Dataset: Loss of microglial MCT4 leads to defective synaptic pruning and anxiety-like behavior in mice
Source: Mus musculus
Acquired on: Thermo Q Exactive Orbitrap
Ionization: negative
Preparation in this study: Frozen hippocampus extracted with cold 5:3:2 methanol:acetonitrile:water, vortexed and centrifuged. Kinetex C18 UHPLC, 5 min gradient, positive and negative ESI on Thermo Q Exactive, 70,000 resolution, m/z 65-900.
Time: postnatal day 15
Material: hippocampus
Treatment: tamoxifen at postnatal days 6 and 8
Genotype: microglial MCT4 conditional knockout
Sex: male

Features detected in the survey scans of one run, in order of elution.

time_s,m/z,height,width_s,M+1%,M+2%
40,166.028,9.6e4,2,-,-
40,291.167,9.2e4,1,-,-
40,669.339,9.0e4,1,-,-
40,910.424,8.8e4,1,-,-
40,189.087,8.6e4,1,-,-
40,85.003,6.9e4,5,-,-
40,298.113,6.5e4,3,-,-
40,466.123,6.3e4,2,-,-
40,97.027,5.4e4,1,-,-
40,774.302,4.5e4,1,-,-
40,385.146,4.4e4,2,-,-
40,527.165,3.1e4,2,-,-
40,120.011,2.7e4,1,-,-
40,387.164,2.1e4,1,-,-
40,73.015,1.9e4,5,-,-
40,149.044,8.0e4,2,-,-
40,785.409,7.5e4,1,-,-
40,89.036,6.9e4,2,-,-
40,137.034,6.7e4,2,-,-
40,212.064,5.4e4,2,-,-
40,430.147,5.0e4,1,-,-
40,359.108,4.7e4,2,-,-
40,131.034,4.5e4,1,-,-
40,288.051,4.3e4,3,-,-
40,370.146,4.3e4,1,-,-
40,621.247,3.5e4,1,-,-
40,483.116,1.8e4,2,-,-
40,246.003,1.7e4,3,-,-
40,119.975,1.6e4,6,-,-
41,165.039,8.3e4,3,-,-
41,424.093,5.8e4,2,-,-
41,418.038,3.8e4,2,-,-
41,228.030,3.8e4,3,-,-
41,609.137,3.7e4,2,-,-
41,293.023,3.4e4,2,-,-
41,166.038,3.0e4,1,-,-
41,274.035,2.7e4,3,-,-
41,299.078,2.6e4,2,-,-
41,217.107,1.8e4,1,-,-
41,100.998,6.9e4,1,-,-
41,342.567,6.9e4,1,-,-
41,364.129,6.5e4,1,-,-
41,222.097,5.0e4,1,-,-
41,209.066,4.3e4,3,-,-
41,348.060,3.3e4,2,-,-
41,578.172,3.2e4,1,-,-
41,336.105,3.0e4,1,-,-
41,160.060,2.7e4,4,-,-
41,169.016,2.6e4,1,-,-
41,354.061,1.5e4,5,-,-
41,122.023,1.4e4,3,-,-
41,164.894,1.3e4,6,-,-
41,205.921,1.2e4,3,-,-
42,254.015,9.8e4,4,-,-
42,101.059,9.7e4,3,-,-
42,146.081,9.3e4,1,-,-
42,289.067,9.2e4,1,-,-
42,417.078,9.1e4,1,-,-
42,374.131,8.9e4,1,-,-
42,175.024,8.9e4,1,-,-
42,459.100,8.2e4,1,-,-
42,135.024,7.8e4,1,-,-
42,314.028,7.3e4,2,-,-
42,298.023,7.2e4,2,-,-
42,334.044,6.7e4,2,-,-
42,223.045,6.5e4,2,-,-
42,135.035,6.2e4,1,-,-
42,157.086,5.9e4,1,-,-
42,288.083,5.5e4,2,-,-
42,332.038,5.1e4,2,-,-
42,187.108,4.9e4,1,-,-
42,413.141,4.8e4,1,-,-
42,341.039,4.7e4,2,-,-
42,68.997,4.7e4,2,-,-
42,279.039,4.4e4,2,-,-
42,393.091,4.2e4,1,-,-
42,272.934,4.1e4,2,-,-
42,110.034,4.1e4,4,-,-
42,163.024,4.1e4,2,-,-
42,311.136,3.6e4,1,-,-
42,408.092,3.4e4,2,-,-
42,414.069,3.3e4,2,-,-
42,302.099,3.1e4,1,-,-
42,346.088,3.0e4,1,-,-
42,160.891,2.9e4,6,-,-
42,67.017,2.7e4,2,-,-
42,135.023,2.5e4,1,-,-
42,308.955,2.5e4,3,-,-
42,244.059,1.9e4,3,-,-
42,188.020,1.9e4,2,-,-
42,226.083,1.5e4,2,-,-
42,286.068,1.4e4,2,-,-
42,110.023,1.4e4,2,-,-
42,369.007,1.4e4,2,-,-
42,155.070,1.3e4,4,-,-
42,405.047,1.1e4,2,-,-
42,320.062,9.6e3,3,-,-
42,130.943,4.6e4,3,-,-
42,420.124,4.5e4,2,-,-
42,303.050,3.5e4,2,-,-
